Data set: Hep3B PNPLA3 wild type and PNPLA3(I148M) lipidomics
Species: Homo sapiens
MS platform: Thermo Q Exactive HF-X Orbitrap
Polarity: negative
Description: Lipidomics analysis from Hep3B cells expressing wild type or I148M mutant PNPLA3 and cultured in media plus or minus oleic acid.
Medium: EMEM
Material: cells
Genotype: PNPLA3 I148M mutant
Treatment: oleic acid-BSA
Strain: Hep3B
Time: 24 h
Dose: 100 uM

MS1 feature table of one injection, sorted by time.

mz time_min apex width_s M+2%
411.3843 11.54 1.4e5 26 -
850.4835 11.54 9.8e4 5 -
829.0076 11.54 9.7e4 12 -
964.5509 11.56 1.8e5 9 -
701.5588 11.56 1.5e5 9 -
244.9852 11.56 1.2e5 61 -
773.6411 11.56 7.6e4 10 -
775.5969 11.57 2.3e5 12 -
1498.0830 11.57 1.8e5 11 54
828.4848 11.57 1.7e5 5 -
834.5679 11.57 1.3e5 13 -
938.5358 11.57 9.5e4 15 -
877.5804 11.57 7.9e4 8 -
844.5317 11.59 1.8e5 18 -
814.5602 11.59 1.5e5 17 -
594.5104 11.59 1.3e5 8 -
1592.0847 11.59 1.0e5 10 -
1557.1065 11.59 8.3e4 9 -
221.1543 11.59 6.2e4 12 -
878.5137 11.60 1.7e5 10 -
1594.1021 11.60 1.6e5 10 -
812.5810 11.60 8.5e4 12 -
821.6672 11.60 8.1e4 12 -
720.5895 11.60 6.6e4 12 -
681.6155 11.60 6.4e4 5 -
735.5812 11.62 2.1e5 17 -
770.5706 11.62 1.2e5 22 -
241.9960 11.62 1.0e5 12 -
777.6338 11.63 2.5e5 63 -
746.4320 11.63 1.5e5 8 -
1553.0609 11.63 1.4e5 6 -
734.6870 11.63 1.2e5 7 -
1515.0615 11.63 1.2e5 4 -
815.5631 11.63 1.0e5 21 -
1502.0394 11.63 8.2e4 8 -
831.6480 11.63 7.4e4 16 -
876.4993 11.65 2.0e5 11 -
1525.1036 11.65 2.0e5 8 -
1482.0513 11.65 1.9e5 6 -
740.8907 11.65 1.4e5 9 -
1568.0842 11.65 1.3e5 11 -
723.4956 11.65 1.2e5 8 -
481.4623 11.65 1.1e5 12 -
1506.0613 11.65 1.0e5 12 -
1528.0545 11.65 9.5e4 8 -
495.4782 11.65 9.3e4 22 -
397.3686 11.65 8.7e4 26 -
715.6123 11.65 7.5e4 33 -
329.0326 11.65 6.3e4 7 -
870.4822 11.66 2.4e5 9 -
719.5859 11.66 1.1e5 20 -
860.5846 11.66 1.0e5 11 -
455.4106 11.66 1.0e5 19 -
702.5878 11.66 1.0e5 16 -
859.5877 11.66 9.8e4 12 -
824.4863 11.66 9.4e4 6 -
845.5334 11.66 7.6e4 5 -
895.4860 11.66 7.4e4 7 -
743.6327 11.66 7.2e4 13 -
313.2384 11.66 6.3e4 31 -
473.2825 11.68 1.7e5 20 -
220.8770 11.68 7.0e4 37 -
864.5765 11.69 2.9e5 15 -
763.5230 11.69 1.6e5 16 -
814.5012 11.69 1.3e5 9 -
782.6379 11.69 9.4e4 6 -
297.1621 11.69 7.0e4 35 -
726.5082 11.71 2.1e5 5 -
1493.1263 11.71 7.7e4 9 -
468.4504 11.72 5.0e4 8 -
748.6164 11.74 6.3e4 13 -
904.5316 11.74 5.4e4 7 -
965.5552 11.75 5.7e4 9 -
1555.1650 11.76 1.3e5 11 -
911.5839 11.76 1.0e5 11 -
804.2471 11.76 5.7e4 7 -
995.5485 11.78 8.3e4 9 -
1563.1320 11.78 8.2e4 22 -
1612.1516 11.78 7.8e4 9 -
1517.1416 11.78 7.5e4 6 -
1001.5653 11.78 7.0e4 11 -
840.5194 11.78 6.0e4 6 -
773.5757 11.78 5.9e4 8 -
280.9831 11.78 5.2e4 15 -
1550.2102 11.79 2.5e5 9 51
927.5642 11.79 2.0e5 11 -
795.5906 11.79 1.4e5 17 -
734.5349 11.79 1.4e5 11 -
791.0812 11.79 1.3e5 15 -
804.2090 11.79 1.2e5 13 -
758.5795 11.79 7.1e4 5 -
705.5256 11.79 6.0e4 11 -
1543.1641 11.81 2.1e5 11 -
425.4000 11.81 1.7e5 65 -
1530.1447 11.81 5.1e4 7 -
1581.1797 11.82 1.9e5 11 41
722.5132 11.82 1.0e5 8 -
689.4959 11.82 7.2e4 10 -
509.4940 11.82 7.0e4 55 -
1539.1342 11.82 6.5e4 11 -
223.0279 11.82 6.5e4 17 -
1494.1313 11.82 6.4e4 9 -
852.5286 11.82 6.2e4 5 -
269.2121 11.82 5.1e4 11 -
797.6923 11.84 2.3e5 13 -
933.5789 11.84 2.2e5 15 -
787.5704 11.84 9.2e4 15 -
881.5631 11.84 5.8e4 10 -
1544.1693 11.85 2.0e5 9 -
1574.1298 11.85 9.4e4 16 -
426.4034 11.85 5.5e4 18 -
582.5102 11.87 2.0e5 8 -
650.4976 11.87 1.7e5 8 -
1050.6950 11.87 7.2e4 7 -
1613.1527 11.87 4.6e4 6 -
731.5397 11.88 1.6e5 25 -
899.5656 11.88 1.3e5 10 -
920.5169 11.88 7.7e4 18 -
920.5642 11.90 1.3e5 12 -
904.6076 11.90 9.9e4 19 -
1122.7151 11.90 9.1e4 9 -
787.5975 11.90 8.3e4 8 -
1607.1916 11.90 5.2e4 7 -
224.8797 11.90 3.9e4 6 -
708.5459 11.91 2.4e5 7 -
880.5976 11.91 1.7e5 16 -
926.5353 11.91 1.1e5 13 -
239.0923 11.91 5.9e4 48 -
1549.1106 11.91 5.9e4 15 -
1100.2713 11.93 1.4e5 8 52
1099.2715 11.93 9.9e4 12 -
203.0596 11.93 7.2e4 40 -
794.5715 11.94 1.8e5 13 -
1517.1294 11.94 7.2e4 8 -
863.5992 11.94 5.3e4 8 -
1569.1795 11.94 5.1e4 4 -
850.5578 11.95 3.3e5 13 -
869.5532 11.95 7.4e4 7 -
302.8286 11.95 5.7e4 21 -
1575.1314 11.97 6.5e4 12 -
299.2591 11.97 3.9e4 9 -
894.4819 11.98 1.0e5 8 -
297.1530 11.98 7.7e4 29 -
1562.1267 11.98 6.4e4 15 -
878.5123 11.98 5.8e4 9 -
1536.1058 12.00 9.0e4 24 -
1511.0892 12.00 6.8e4 8 70
1017.5247 12.00 6.3e4 5 -
1519.1397 12.00 6.2e4 10 -
229.1440 12.00 3.9e4 10 -
922.5796 12.01 2.4e5 17 -
900.4980 12.01 1.1e5 8 -
851.6283 12.01 1.1e5 17 -
770.4957 12.01 1.1e5 10 -
798.5378 12.01 8.8e4 5 -
1023.5405 12.01 8.5e4 7 -
1532.0708 12.01 7.0e4 8 -
216.8791 12.01 6.2e4 23 -
1601.1544 12.01 5.8e4 10 -
555.4983 12.01 4.9e4 9 -
756.5545 12.03 1.8e5 11 -
481.3322 12.03 1.7e5 21 -
249.9778 12.03 1.3e5 46 -
672.4978 12.03 1.3e5 11 -
527.4667 12.03 1.0e5 9 -
862.5971 12.03 8.8e4 25 -
719.5862 12.03 8.1e4 32 -
831.6468 12.03 6.7e4 23 -
499.4353 12.03 6.0e4 50 -
211.0971 12.03 5.0e4 9 -
269.2122 12.03 4.9e4 6 -
762.6002 12.04 2.2e5 32 -
837.5856 12.04 1.8e5 19 -
1538.1143 12.04 1.2e5 7 -
742.6325 12.04 8.8e4 25 -
212.9985 12.04 4.4e4 5 -
766.9294 12.06 6.2e4 6 -
484.4451 12.06 6.0e4 3 -
511.4730 12.06 5.3e4 13 -
860.5917 12.06 4.8e4 10 -
902.5139 12.07 1.8e5 7 -
439.4155 12.07 1.7e5 63 -
896.4967 12.07 1.3e5 9 -
1524.0974 12.07 5.6e4 12 -
285.2073 12.07 4.5e4 7 -
760.3893 12.07 4.3e4 7 -
884.5644 12.08 2.9e5 29 -
858.4841 12.08 8.3e4 11 -
1534.0846 12.08 6.2e4 6 -
964.4855 12.08 5.9e4 4 -
744.5977 12.08 5.2e4 23 -
315.2538 12.08 3.6e4 14 -
796.5118 12.10 3.4e5 12 17
760.5508 12.10 2.7e5 18 -
952.5503 12.10 9.1e4 18 -
868.5976 12.10 8.8e4 16 -
860.5465 12.10 4.9e4 6 -
782.4951 12.10 4.7e4 5 -
566.5154 12.11 1.4e5 5 -
736.5500 12.11 1.0e5 14 -
280.9829 12.11 6.2e4 21 -
757.6468 12.13 3.1e5 9 -
825.6340 12.13 2.7e5 10 22
864.4994 12.13 1.1e5 12 -
586.6297 12.13 8.2e4 5 -
578.4336 12.13 7.8e4 5 -
482.3356 12.13 5.6e4 19 -
645.6880 12.13 4.4e4 6 -
668.5473 12.14 2.4e5 10 -
440.4189 12.14 7.9e4 42 -
626.5373 12.14 6.0e4 9 -
608.5066 12.14 5.5e4 5 -
844.5314 12.14 5.3e4 19 -
474.2863 12.14 5.1e4 11 -
227.0922 12.14 4.5e4 31 -
650.8111 12.14 4.2e4 3 -
746.5474 12.14 3.7e4 6 -
696.4877 12.16 2.4e5 7 -
861.5502 12.16 2.2e5 10 -
453.4313 12.16 1.7e5 64 -
214.5261 12.16 1.5e5 9 -
882.4818 12.16 9.5e4 8 -
302.8329 12.16 5.9e4 10 -
207.0882 12.16 5.8e4 39 -
462.3222 12.16 5.1e4 17 -
486.9966 12.16 4.0e4 19 -
888.4985 12.17 1.6e5 6 -
846.5275 12.17 9.5e4 10 -
1290.0337 12.17 7.9e4 4 -
621.5216 12.17 7.4e4 5 -
926.5356 12.17 5.3e4 12 -
409.3109 12.17 4.0e4 19 -
537.5296 12.17 3.7e4 7 -
610.5034 12.17 3.7e4 5 -
339.1998 12.19 9.1e4 26 -
735.5196 12.19 7.2e4 4 -
233.9302 12.19 6.7e4 11 -
934.6473 12.19 5.6e4 5 -
727.6002 12.19 5.5e4 10 -
311.2228 12.19 4.6e4 20 -
884.5108 12.19 4.5e4 6 -
295.2277 12.19 4.3e4 25 -
1122.7161 12.20 1.9e5 9 -
737.6779 12.20 1.0e5 6 -
939.5965 12.20 9.0e4 6 -
860.5898 12.20 7.7e4 18 -
816.5093 12.20 7.6e4 5 -
816.5199 12.20 6.8e4 5 -
842.5158 12.20 6.6e4 8 -
202.9284 12.20 4.7e4 18 -
839.6124 12.20 4.3e4 6 -
862.5572 12.22 2.0e5 11 -
570.5103 12.22 1.8e5 7 -
638.4979 12.22 1.3e5 8 -
748.6126 12.22 5.4e4 20 -
782.4967 12.22 4.5e4 11 -
956.5577 12.22 3.7e4 6 -
805.6658 12.23 8.7e4 10 -
720.5896 12.23 5.2e4 12 -
482.4658 12.23 4.2e4 10 -
313.2385 12.23 4.1e4 15 -
903.5178 12.24 8.1e4 11 -
285.2070 12.24 3.7e4 11 -
212.9787 12.26 2.8e5 62 -
248.9727 12.26 1.9e5 63 -
967.5536 12.26 1.1e5 7 -
736.5837 12.26 9.6e4 51 -
1038.4872 12.26 4.3e4 6 -
664.5140 12.26 4.3e4 4 -
880.5328 12.27 1.1e5 11 -
896.4989 12.27 1.0e5 11 -
970.5018 12.27 8.2e4 6 -
629.4432 12.27 4.3e4 13 -
596.5263 12.27 4.2e4 7 -
684.5577 12.27 4.0e4 5 -
763.6005 12.29 2.2e5 14 18
299.9189 12.29 1.7e5 17 -
778.6370 12.29 1.3e5 58 -
859.5894 12.29 9.4e4 29 -
661.4819 12.29 6.8e4 9 -
212.9104 12.29 5.8e4 19 -
964.4850 12.29 5.0e4 12 -
645.4489 12.29 4.7e4 12 -
832.5116 12.29 3.6e4 12 -
271.0160 12.30 9.9e4 15 -
930.6238 12.30 7.4e4 11 -
407.1687 12.30 6.9e4 19 -
762.5350 12.32 1.8e5 9 -
316.9477 12.32 6.3e4 13 -
226.9655 12.32 6.1e4 13 -
228.9054 12.32 5.6e4 16 -
774.6386 12.32 4.1e4 12 -
226.9781 12.33 2.6e5 13 -
426.4033 12.35 5.7e4 19 -
310.9309 12.35 5.4e4 22 -
232.9863 12.35 5.3e4 16 -
657.4747 12.35 3.6e4 14 -
329.0326 12.36 1.1e5 19 -
786.5661 12.36 6.0e4 19 -
264.9343 12.36 5.1e4 19 -
242.9432 12.38 2.0e5 28 -
799.5499 12.38 1.6e5 6 -
769.5744 12.38 1.3e5 15 -
484.9998 12.38 9.2e4 51 -
384.9352 12.38 6.3e4 20 -
236.9298 12.38 5.6e4 17 -
755.5431 12.39 2.9e5 9 -
698.5134 12.39 1.4e5 12 -
864.5740 12.39 1.3e5 9 -
300.0964 12.39 8.7e4 21 -
755.4852 12.39 6.2e4 8 -
304.9139 12.41 5.5e4 14 -
806.6696 12.41 5.2e4 5 -
378.9184 12.41 4.3e4 11 -
666.5098 12.41 4.0e4 16 -
206.9722 12.42 9.0e4 59 -
598.4970 12.42 5.0e4 12 -
827.5668 12.44 2.3e5 12 -
911.5729 12.44 1.5e5 5 -
724.5294 12.44 1.0e5 7 -
979.5604 12.44 6.8e4 5 -
625.5162 12.44 3.6e4 6 -
762.5663 12.45 2.5e5 9 -
1046.6186 12.45 1.1e5 5 -
946.5801 12.47 9.7e4 4 -
905.5578 12.47 9.5e4 5 -
914.5354 12.48 2.0e5 3 -
214.1345 12.48 1.6e5 59 -
824.5827 12.48 1.1e5 4 -
801.6136 12.50 3.3e5 9 -
1509.1575 12.50 2.3e5 3 -
908.5179 12.50 2.0e5 3 -
1536.1765 12.51 3.0e5 7 -
1606.1231 12.51 2.2e5 3 -
795.5558 12.52 3.2e5 11 -
940.5503 12.52 2.6e5 8 -
918.5551 12.57 2.6e5 12 -
201.3999 12.58 2.7e5 13 -
302.8323 12.58 2.7e5 15 -
201.3946 12.60 3.3e5 12 -
809.5924 12.61 3.3e5 9 -
207.9040 12.67 2.6e5 14 -
939.5994 12.68 2.2e5 4 -
944.5735 12.70 3.2e5 8 -
207.8985 12.70 2.8e5 14 -
914.5531 12.73 2.8e5 10 -
847.5823 12.73 2.7e5 10 -
966.5643 12.73 2.2e5 10 -
774.5309 12.74 1.4e5 5 -
1686.1796 12.77 2.3e5 7 -
813.5461 12.78 3.4e5 15 -
1596.1193 12.87 3.1e5 12 -
582.5293 12.88 3.4e5 18 -
826.5009 12.88 2.5e5 9 -
854.5436 12.90 2.9e5 14 -
281.2490 12.91 3.3e5 10 -
727.5264 12.91 1.9e5 10 -
302.8278 12.93 2.4e5 7 -
1578.1440 12.97 3.0e5 8 -
854.6397 12.97 2.4e5 15 -
761.3844 13.01 3.2e5 6 -
889.5821 13.01 3.1e5 8 -
1582.1003 13.01 2.1e5 10 -
1584.1086 13.01 2.0e5 7 -
473.2823 13.01 1.9e5 19 -
325.1841 13.01 1.9e5 31 -
747.6165 13.03 3.3e5 18 -
1576.1354 13.03 3.2e5 11 -
773.7768 13.03 2.5e5 6 -
701.5127 13.03 2.4e5 9 -
831.6427 13.03 2.1e5 3 -
701.5837 13.03 1.8e5 12 -
299.9186 13.03 1.5e5 9 -
664.5140 13.04 2.1e5 6 -
709.6471 13.06 3.2e5 31 -
1574.1368 13.06 3.0e5 15 -
766.4094 13.06 2.6e5 3 -
1075.8841 13.06 1.9e5 8 -
1583.1044 13.06 1.7e5 11 -
1620.1174 13.06 1.6e5 5 -
214.5229 13.07 2.9e5 10 -
1484.0696 13.07 2.2e5 6 -
850.5007 13.07 2.1e5 9 -
784.5109 13.09 1.7e5 9 -
1579.1544 13.09 1.4e5 7 -
1548.1208 13.09 1.1e5 11 -
1575.1387 13.10 2.5e5 14 -
829.5865 13.10 1.1e5 25 -
744.5953 13.10 7.4e4 9 -
1327.8086 13.12 2.5e5 7 -
649.5140 13.12 2.4e5 28 -
762.6001 13.12 1.9e5 23 -
236.1050 13.12 8.4e4 6 -
826.5606 13.13 2.9e5 13 -
843.5382 13.13 1.7e5 6 -
873.4995 13.13 1.6e5 18 -
772.5765 13.13 9.2e4 12 -
468.4503 13.13 7.2e4 74 -
207.6529 13.13 5.2e4 18 -
900.5850 13.15 1.9e5 20 -
